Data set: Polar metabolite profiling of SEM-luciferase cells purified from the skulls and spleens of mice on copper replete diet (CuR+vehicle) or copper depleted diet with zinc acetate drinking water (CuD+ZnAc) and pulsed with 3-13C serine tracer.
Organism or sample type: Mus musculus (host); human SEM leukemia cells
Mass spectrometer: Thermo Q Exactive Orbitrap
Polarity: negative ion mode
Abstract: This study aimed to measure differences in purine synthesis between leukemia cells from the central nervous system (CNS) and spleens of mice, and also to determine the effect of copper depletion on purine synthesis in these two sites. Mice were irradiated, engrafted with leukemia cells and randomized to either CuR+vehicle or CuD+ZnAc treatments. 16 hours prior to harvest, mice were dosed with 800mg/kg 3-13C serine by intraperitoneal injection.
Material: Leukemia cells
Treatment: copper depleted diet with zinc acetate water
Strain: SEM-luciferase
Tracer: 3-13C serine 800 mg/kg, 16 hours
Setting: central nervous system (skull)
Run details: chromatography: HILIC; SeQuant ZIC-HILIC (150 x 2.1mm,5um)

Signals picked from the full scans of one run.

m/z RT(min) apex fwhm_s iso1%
243.197 2.01 4.1e5 25 -
456.965 2.01 3.9e5 9 -
816.544 2.01 3.7e5 6 -
338.108 2.01 3.6e5 23 -
498.291 2.01 3.4e5 17 -
307.156 2.01 2.4e5 11 -
308.991 2.01 2.2e5 10 -
211.098 2.03 5.3e5 21 -
341.197 2.03 5.1e5 71 -
515.682 2.03 4.6e5 10 66
315.024 2.03 4.3e5 14 -
448.309 2.03 3.7e5 14 -
262.065 2.03 3.3e5 7 -
207.140 2.03 3.2e5 26 -
585.315 2.03 3.1e5 15 -
181.055 2.03 2.9e5 7 -
556.167 2.03 2.6e5 21 -
135.030 2.04 1.3e6 68 -
289.981 2.04 1.1e6 16 -
236.106 2.04 5.7e5 36 -
221.155 2.04 5.7e5 32 -
168.967 2.04 4.5e5 31 -
761.552 2.04 4.2e5 22 -
335.224 2.04 3.7e5 24 -
177.093 2.04 2.9e5 21 -
271.192 2.04 2.5e5 21 -
171.140 2.06 3.3e6 22 13
212.013 2.06 1.5e6 14 -
258.008 2.06 1.2e6 23 -
167.005 2.06 1.2e6 97 -
751.554 2.06 6.9e5 71 38
233.155 2.06 6.6e5 29 -
201.114 2.06 6.0e5 31 -
213.150 2.06 5.4e5 31 -
515.175 2.06 4.4e5 6 -
354.963 2.06 4.2e5 7 -
264.159 2.06 3.8e5 6 -
474.287 2.06 3.6e5 13 -
249.033 2.06 3.6e5 7 -
139.939 2.06 3.3e5 21 -
376.975 2.06 3.1e5 15 -
256.193 2.06 2.8e5 16 -
287.224 2.06 2.6e5 15 -
349.204 2.06 2.3e5 11 -
329.235 2.06 2.3e5 8 -
254.698 2.08 3.0e6 18 35
457.055 2.08 2.6e6 10 24
646.248 2.08 2.4e6 14 33
274.003 2.08 1.5e6 26 -
584.360 2.08 1.2e6 24 -
243.034 2.08 1.1e6 14 -
344.037 2.08 1.1e6 17 -
199.135 2.08 7.2e5 18 -
214.010 2.08 6.0e5 15 -
413.066 2.08 6.0e5 13 -
237.125 2.08 5.9e5 17 -
81.046 2.08 5.8e5 37 -
297.172 2.08 5.7e5 23 -
123.015 2.08 4.7e5 83 -
225.150 2.08 4.2e5 23 -
322.074 2.08 4.0e5 7 -
299.150 2.08 3.9e5 21 -
389.129 2.08 3.7e5 11 -
366.064 2.08 3.6e5 9 -
327.219 2.08 3.0e5 8 -
197.119 2.08 2.5e5 7 -
313.166 2.10 1.2e6 10 -
501.667 2.10 1.2e6 14 62
556.329 2.10 1.1e6 20 -
722.518 2.10 9.5e5 59 53
322.619 2.10 9.3e5 14 -
302.061 2.10 8.2e5 10 -
219.176 2.10 6.8e5 17 -
314.107 2.10 6.6e5 8 -
201.023 2.10 6.0e5 13 -
438.993 2.10 5.7e5 15 -
253.145 2.10 5.6e5 24 -
227.166 2.10 5.2e5 30 -
457.267 2.10 4.4e5 15 -
227.130 2.10 4.4e5 25 -
343.214 2.10 4.0e5 17 -
291.161 2.10 3.7e5 25 -
354.205 2.10 3.7e5 7 -
257.177 2.10 3.6e5 21 -
201.150 2.10 3.5e5 21 -
101.036 2.10 3.5e5 46 -
225.114 2.10 2.6e5 7 -
129.092 2.12 4.0e6 13 -
228.161 2.12 3.0e6 11 13
346.052 2.12 1.8e6 11 -
393.982 2.12 7.5e5 10 -
413.241 2.12 4.5e5 14 -
293.141 2.12 4.4e5 36 -
183.140 2.12 3.3e5 14 -
167.108 2.12 2.9e5 13 -
149.010 2.12 2.9e5 11 -
172.983 2.12 2.2e5 5 -
295.899 2.14 1.4e6 8 -
211.135 2.14 8.0e5 21 -
170.986 2.14 7.8e5 9 -
185.119 2.14 7.4e5 16 -
199.994 2.14 5.4e5 7 -
443.039 2.14 5.1e5 7 -
297.896 2.14 4.9e5 8 -
487.651 2.14 3.9e5 15 -
321.002 2.14 3.6e5 20 -
215.130 2.14 3.0e5 18 -
226.182 2.16 1.9e6 29 19
197.997 2.16 1.3e6 10 -
438.103 2.16 9.6e5 9 50
187.134 2.16 6.7e5 26 -
256.156 2.16 4.5e5 14 -
145.087 2.16 4.4e5 14 -
229.145 2.16 3.9e5 28 -
312.056 2.16 3.8e5 6 -
199.983 2.16 3.6e5 22 -
175.098 2.16 3.6e5 8 -
212.166 2.16 3.4e5 13 -
170.119 2.16 2.6e5 16 -
132.057 2.18 3.4e6 5 -
165.041 2.18 2.8e6 14 -
171.103 2.18 1.9e6 13 -
171.068 2.18 1.8e6 6 -
148.052 2.18 1.6e6 5 -
159.068 2.18 1.5e6 10 -
662.225 2.18 1.2e6 6 35
207.013 2.18 1.1e6 24 -
130.041 2.18 9.9e5 14 -
120.057 2.18 8.8e5 5 -
163.077 2.18 8.7e5 14 -
241.085 2.18 7.3e5 11 -
173.083 2.18 6.8e5 13 -
167.039 2.18 6.7e5 10 -
183.013 2.18 5.0e5 111 -
268.074 2.18 4.3e5 14 -
340.189 2.18 4.3e5 8 -
375.183 2.18 4.3e5 22 -
213.078 2.18 4.2e5 17 -
217.043 2.18 2.7e5 8 -
400.122 2.20 3.0e6 6 44
214.146 2.20 1.4e6 8 -
173.119 2.20 1.3e6 13 -
157.087 2.20 1.1e6 14 -
178.982 2.20 8.3e5 33 -
183.103 2.20 7.8e5 9 -
199.098 2.20 5.8e5 8 -
845.245 2.20 5.8e5 7 -
187.098 2.20 4.8e5 32 -
531.087 2.20 4.4e5 7 -
167.018 2.20 4.3e5 10 -
215.093 2.20 4.1e5 13 -
141.093 2.20 3.9e5 15 -
257.140 2.20 3.7e5 16 -
209.010 2.20 3.6e5 8 -
369.215 2.20 3.5e5 25 -
598.237 2.20 3.4e5 10 -
214.182 2.20 3.3e5 8 -
130.096 2.20 3.1e5 10 -
154.088 2.20 2.9e5 13 -
243.124 2.20 2.9e5 26 -
261.135 2.20 2.8e5 15 -
213.114 2.20 2.8e5 14 -
648.986 2.22 1.5e6 26 33
243.161 2.22 8.1e5 7 -
241.145 2.22 7.7e5 28 -
236.094 2.22 7.0e5 13 -
664.258 2.22 6.2e5 8 -
149.061 2.22 3.3e5 9 -
166.015 2.22 3.1e5 16 -
514.675 2.22 2.9e5 7 -
153.023 2.24 1.2e6 11 -
202.109 2.24 6.1e5 10 -
149.993 2.24 4.0e5 16 -
155.072 2.24 3.7e5 24 -
182.038 2.24 2.8e5 16 -
129.056 2.26 3.6e6 14 -
503.983 2.26 1.6e6 14 22
236.003 2.26 1.6e6 11 -
165.067 2.26 8.0e5 20 -
623.984 2.26 4.2e5 8 -
126.996 2.27 3.8e6 10 12
197.013 2.27 3.3e6 8 7
192.013 2.27 2.3e6 16 -
277.030 2.27 1.5e6 10 -
279.993 2.27 8.9e5 9 -
194.006 2.27 3.6e5 17 -
127.985 2.27 3.5e5 6 -
429.024 2.27 3.3e5 18 -
790.547 2.27 2.9e5 7 -
132.930 2.27 2.0e5 8 -
132.057 2.29 2.8e6 5 -
109.041 2.29 1.8e6 5 -
121.041 2.29 1.2e6 15 -
138.002 2.29 9.7e5 6 -
312.997 2.29 9.4e5 11 -
136.052 2.29 8.8e5 9 -
423.967 2.29 7.9e5 10 -
108.021 2.29 7.2e5 6 -
125.988 2.29 7.1e5 9 -
149.036 2.29 6.9e5 9 -
